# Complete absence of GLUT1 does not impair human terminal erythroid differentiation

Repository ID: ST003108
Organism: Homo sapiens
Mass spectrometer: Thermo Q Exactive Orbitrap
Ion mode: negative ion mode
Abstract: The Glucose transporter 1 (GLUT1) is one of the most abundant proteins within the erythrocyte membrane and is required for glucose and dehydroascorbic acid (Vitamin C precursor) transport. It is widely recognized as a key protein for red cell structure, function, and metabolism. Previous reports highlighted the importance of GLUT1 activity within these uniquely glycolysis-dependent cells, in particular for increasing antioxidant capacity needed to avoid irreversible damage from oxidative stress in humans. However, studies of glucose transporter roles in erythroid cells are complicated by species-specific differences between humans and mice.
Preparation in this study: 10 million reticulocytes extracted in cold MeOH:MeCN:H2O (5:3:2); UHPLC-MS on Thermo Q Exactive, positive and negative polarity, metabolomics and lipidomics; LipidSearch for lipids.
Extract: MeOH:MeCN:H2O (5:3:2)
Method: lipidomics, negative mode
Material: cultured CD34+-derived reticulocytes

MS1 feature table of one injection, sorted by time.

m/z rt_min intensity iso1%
237.1130 2.16 2.2e4 -
940.5759 2.16 1.9e4 -
168.8353 2.16 1.6e4 -
908.5864 2.16 1.5e4 -
817.1576 2.16 1.4e4 83
216.8534 2.16 1.4e4 -
198.0766 2.16 1.4e4 -
1157.1689 2.16 1.3e4 -
595.1213 2.16 1.2e4 -
495.3326 2.16 1.2e4 -
181.0862 2.16 1.1e4 -
202.1079 2.16 1.1e4 -
431.3165 2.17 9.9e4 28
593.0268 2.17 4.6e4 -
664.0659 2.17 3.8e4 -
496.2675 2.17 3.6e4 -
809.3913 2.17 2.7e4 -
376.3070 2.17 1.9e4 -
734.3891 2.17 1.8e4 -
1115.2120 2.17 1.3e4 -
722.4072 2.18 3.5e4 -
495.2732 2.18 2.7e4 -
510.3201 2.18 2.5e4 -
340.0956 2.18 2.1e4 -
223.1699 2.18 1.5e4 -
230.9770 2.18 1.4e4 -
566.3102 2.18 1.2e5 -
553.3350 2.18 1.6e4 -
403.1959 2.18 1.3e4 -
613.0326 2.19 4.6e4 -
227.9896 2.19 1.3e4 -
352.1237 2.19 1.2e4 -
255.1602 2.19 1.1e4 -
460.2449 2.20 9.2e4 23
265.1809 2.20 7.4e4 -
615.2966 2.20 6.0e4 -
669.4018 2.20 5.0e4 43
624.3157 2.20 4.6e4 -
482.3487 2.20 3.5e4 -
463.2194 2.20 3.4e4 -
495.1806 2.20 2.3e4 -
337.2056 2.21 2.0e5 -
552.3309 2.21 5.4e4 -
941.4569 2.21 5.2e4 39
220.1464 2.21 4.6e4 -
515.6808 2.21 2.8e4 -
470.2245 2.21 2.4e4 -
476.2195 2.21 1.7e4 -
390.2413 2.21 1.5e4 -
242.0053 2.21 1.3e4 -
223.0193 2.21 1.1e4 -
597.3048 2.22 1.1e5 32
522.2834 2.22 7.5e4 26
713.3523 2.22 5.1e4 44
166.0395 2.22 4.5e4 -
483.2734 2.22 4.0e4 -
150.0080 2.22 3.7e4 -
241.1081 2.22 1.7e4 -
494.1826 2.22 1.7e4 -
449.3275 2.22 1.6e4 -
224.1288 2.22 1.5e4 -
701.3310 2.22 1.2e4 -
162.0187 2.22 1.2e4 -
257.2122 2.22 1.2e4 -
557.2887 2.23 2.0e5 32
683.3227 2.23 5.3e4 39
401.1639 2.23 4.9e4 -
373.0453 2.23 4.3e4 -
167.0368 2.23 3.3e4 -
575.3408 2.23 3.0e4 -
441.2372 2.23 2.6e4 -
202.0288 2.23 2.3e4 -
234.1497 2.23 1.7e4 -
511.2943 2.23 1.6e4 -
210.1131 2.23 1.3e4 -
307.1949 2.23 1.1e5 -
291.1966 2.23 8.2e4 -
639.2631 2.23 3.7e4 -
699.3207 2.23 2.8e4 -
323.2592 2.23 2.2e4 -
485.0688 2.23 2.2e4 -
687.4116 2.23 1.6e4 -
275.2016 2.23 1.4e4 -
1116.2131 2.23 1.3e4 -
592.3260 2.24 3.5e4 -
309.2436 2.24 2.9e4 -
313.2751 2.24 2.4e4 -
425.3276 2.24 1.8e4 -
664.3482 2.24 1.5e4 -
164.0707 2.24 1.3e4 -
234.1246 2.24 1.2e4 -
178.8580 2.24 1.2e4 -
381.2316 2.25 1.2e5 23
768.4481 2.25 6.1e4 35
582.2810 2.25 4.7e4 -
303.2331 2.25 4.3e4 -
355.2855 2.25 3.7e4 -
620.3209 2.25 3.4e4 -
528.3095 2.25 2.3e4 -
201.8584 2.25 2.0e4 -
284.1617 2.25 1.5e4 -
559.3043 2.26 2.0e5 31
425.2579 2.26 7.1e4 -
409.2362 2.26 5.6e4 -
429.2858 2.26 5.4e4 -
421.2027 2.26 5.0e4 -
424.1776 2.26 4.5e4 -
630.3418 2.26 4.3e4 -
267.2330 2.26 4.0e4 -
136.0563 2.26 3.8e4 -
380.1475 2.26 3.4e4 -
557.3340 2.26 2.0e4 -
397.2236 2.26 1.7e4 -
396.1426 2.26 1.6e4 -
209.0926 2.26 1.6e4 -
196.0972 2.26 1.4e4 -
580.3258 2.26 1.2e4 -
504.3094 2.26 1.5e5 27
510.2919 2.26 7.1e4 -
606.3420 2.26 5.3e4 -
469.2837 2.26 4.4e4 -
660.3503 2.26 3.9e4 -
808.4260 2.26 3.4e4 -
581.3208 2.26 3.0e4 -
340.1159 2.26 2.8e4 -
652.3477 2.26 2.6e4 -
513.3090 2.26 2.2e4 -
911.4463 2.26 1.8e4 -
224.1404 2.26 1.8e4 -
437.3270 2.26 1.5e4 -
185.9104 2.26 1.5e4 -
157.0497 2.26 1.3e4 -
139.0753 2.26 1.3e4 -
445.2959 2.27 5.5e4 -
594.3415 2.27 5.0e4 -
285.2436 2.27 4.7e4 -
766.4027 2.27 4.2e4 -
455.3379 2.27 3.9e4 -
925.4626 2.27 2.9e4 -
552.2735 2.27 2.7e4 -
703.4069 2.27 2.6e4 -
537.3223 2.28 6.8e4 42
417.2108 2.28 6.7e4 28
465.3220 2.28 5.0e4 -
572.3366 2.28 4.9e4 40
227.1076 2.28 2.0e4 -
335.1506 2.28 1.9e5 18
597.3435 2.28 1.1e5 39
297.1861 2.28 7.3e4 -
321.2199 2.28 4.7e4 -
585.3053 2.28 3.9e4 -
536.3355 2.28 3.4e4 -
650.4041 2.28 3.4e4 -
571.3489 2.28 1.9e4 -
764.4357 2.28 1.6e4 -
167.0897 2.28 1.4e4 -
893.1563 2.28 1.2e4 -
313.2386 2.29 8.7e4 -
411.2904 2.29 2.7e4 -
726.4212 2.29 2.4e4 -
450.2987 2.29 1.9e4 -
806.4103 2.29 1.8e4 -
476.2783 2.30 1.8e5 23
1093.6137 2.30 1.1e5 67
524.3357 2.30 1.1e5 -
458.3490 2.30 6.7e4 -
666.3632 2.30 5.5e4 -
435.2512 2.30 3.3e4 -
266.1034 2.30 3.1e4 -
790.4155 2.30 3.1e4 -
275.2380 2.31 1.5e5 -
635.3360 2.31 1.4e5 35
759.3419 2.31 1.2e5 45
339.2904 2.31 9.8e4 22
525.3414 2.31 7.5e4 -
629.3693 2.31 6.4e4 -
766.4144 2.31 4.1e4 -
395.2078 2.31 3.9e4 -
743.3801 2.31 3.7e4 -
628.3622 2.31 3.0e4 -
692.4135 2.31 2.7e4 -
752.3991 2.31 2.3e4 -
255.2275 2.31 2.2e4 -
660.3373 2.31 2.0e4 -
202.1079 2.31 1.7e4 -
243.1238 2.31 1.5e4 -
1176.1797 2.31 1.4e4 -
271.1189 2.31 1.3e4 -
539.3380 2.32 8.8e4 39
351.2213 2.32 5.9e4 -
734.3890 2.32 4.5e4 -
311.2593 2.32 3.3e4 -
404.2571 2.32 2.6e4 -
699.3210 2.32 2.4e4 -
275.2017 2.32 2.0e4 -
243.1601 2.32 1.6e4 -
299.0441 2.32 1.4e4 -
229.1083 2.32 1.2e4 -
255.2187 2.32 1.1e4 -
664.4199 2.33 1.7e5 38
